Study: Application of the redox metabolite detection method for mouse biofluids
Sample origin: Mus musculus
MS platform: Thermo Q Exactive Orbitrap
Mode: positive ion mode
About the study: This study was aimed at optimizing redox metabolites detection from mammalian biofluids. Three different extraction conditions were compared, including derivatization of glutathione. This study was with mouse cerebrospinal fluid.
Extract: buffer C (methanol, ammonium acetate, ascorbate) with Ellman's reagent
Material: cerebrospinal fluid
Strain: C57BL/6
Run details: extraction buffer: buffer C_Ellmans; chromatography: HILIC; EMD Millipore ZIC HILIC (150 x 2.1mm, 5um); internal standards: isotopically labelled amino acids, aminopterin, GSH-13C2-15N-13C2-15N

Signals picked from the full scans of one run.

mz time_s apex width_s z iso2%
118.079 531 1.5e6 10 - -
164.091 531 2.0e5 15 - -
106.086 531 1.4e5 22 - -
104.070 532 5.3e5 60 - -
164.084 532 4.9e5 15 - -
110.071 532 4.3e5 16 - -
221.003 532 3.5e5 9 - -
132.071 532 2.0e5 10 - -
379.071 532 1.5e5 9 - -
74.096 534 7.5e6 16 1 -
232.042 534 4.2e6 36 1 1
219.995 534 4.7e5 12 - -
133.074 534 2.3e5 18 - -
281.029 534 1.7e5 13 - -
382.114 535 2.7e5 18 1 -
302.994 535 2.0e5 10 - -
173.055 535 1.2e5 19 - -
132.077 537 2.7e7 18 1 -
203.052 537 5.5e6 13 1 1
387.070 537 1.2e6 13 1 4
230.027 537 5.8e5 19 1 -
244.079 537 4.1e5 13 - -
234.077 537 4.1e5 19 - -
386.073 537 3.3e5 15 - -
233.026 537 2.9e5 15 - -
191.066 537 2.0e5 79 - -
114.066 537 1.9e5 18 - -
177.039 538 3.5e6 6 - -
148.060 538 2.5e6 24 - -
418.961 538 2.2e6 6 1 8
90.055 538 1.5e6 16 1 -
258.109 538 5.7e5 16 1 -
399.012 538 5.5e5 24 - -
144.982 538 3.8e5 76 - -
434.935 538 2.7e5 6 - -
396.027 538 1.3e5 33 - -
192.050 540 1.3e6 22 1 -
174.040 540 8.6e5 124 - -
94.062 540 4.0e5 13 - -
333.086 540 3.1e5 22 - -
210.061 541 3.5e5 21 - -
461.016 541 3.3e5 24 1 -
199.011 541 1.7e5 21 - -
156.029 541 1.3e5 22 - -
336.089 543 4.9e5 21 1 -
575.034 543 1.7e5 22 - -
398.016 544 1.4e5 27 - -
149.064 544 1.4e5 19 - -
199.021 545 3.0e7 18 1 1
177.039 545 1.4e7 13 1 1
383.038 545 9.6e6 22 1 3
141.018 545 3.1e6 15 1 -
382.042 545 2.5e6 21 - -
276.998 545 1.8e6 22 1 4
194.066 545 1.4e6 13 1 -
375.052 545 1.3e6 19 1 -
95.013 545 8.3e5 12 - -
373.037 545 8.3e5 22 1 -
130.159 545 8.0e5 302 - -
368.082 545 4.9e5 18 - -
214.995 545 4.8e5 18 - -
377.087 545 3.9e5 24 - -
435.019 545 3.8e5 21 1 -
743.088 545 3.6e5 19 - -
240.047 545 3.5e5 18 - -
159.029 545 3.0e5 13 - -
372.546 545 2.2e5 15 - -
85.028 545 1.8e5 18 - -
166.071 545 1.7e5 24 - -
111.008 545 1.7e5 18 - -
406.114 545 1.4e5 30 - -
380.030 545 1.3e5 13 2 -
198.097 545 1.2e5 37 - -
337.030 545 1.2e5 15 - -
361.056 547 4.1e6 21 1 -
378.083 547 1.6e6 22 1 4
129.018 547 1.6e6 13 - -
360.060 547 1.0e6 21 - -
376.038 547 6.0e5 15 1 -
255.016 547 4.5e5 16 - -
237.006 547 3.9e5 18 - -
113.023 547 2.3e5 15 - -
468.046 547 2.2e5 15 - -
560.057 547 2.0e5 13 1 -
559.056 547 1.9e5 19 2 -
568.053 547 1.9e5 27 - -
415.026 547 1.8e5 13 2 -
742.092 547 1.7e5 10 - -
146.045 547 1.7e5 36 - -
323.017 547 1.5e5 16 2 -
284.028 550 1.1e6 18 2 -
368.048 550 2.0e5 13 - -
375.539 550 1.6e5 16 - -
148.004 550 1.3e5 16 - -
372.044 551 8.1e5 15 - -
126.022 551 7.3e5 18 - -
551.072 551 6.9e5 19 1 15
364.055 551 2.7e5 10 - -
550.065 551 2.3e5 21 - -
376.539 551 1.9e5 15 - -
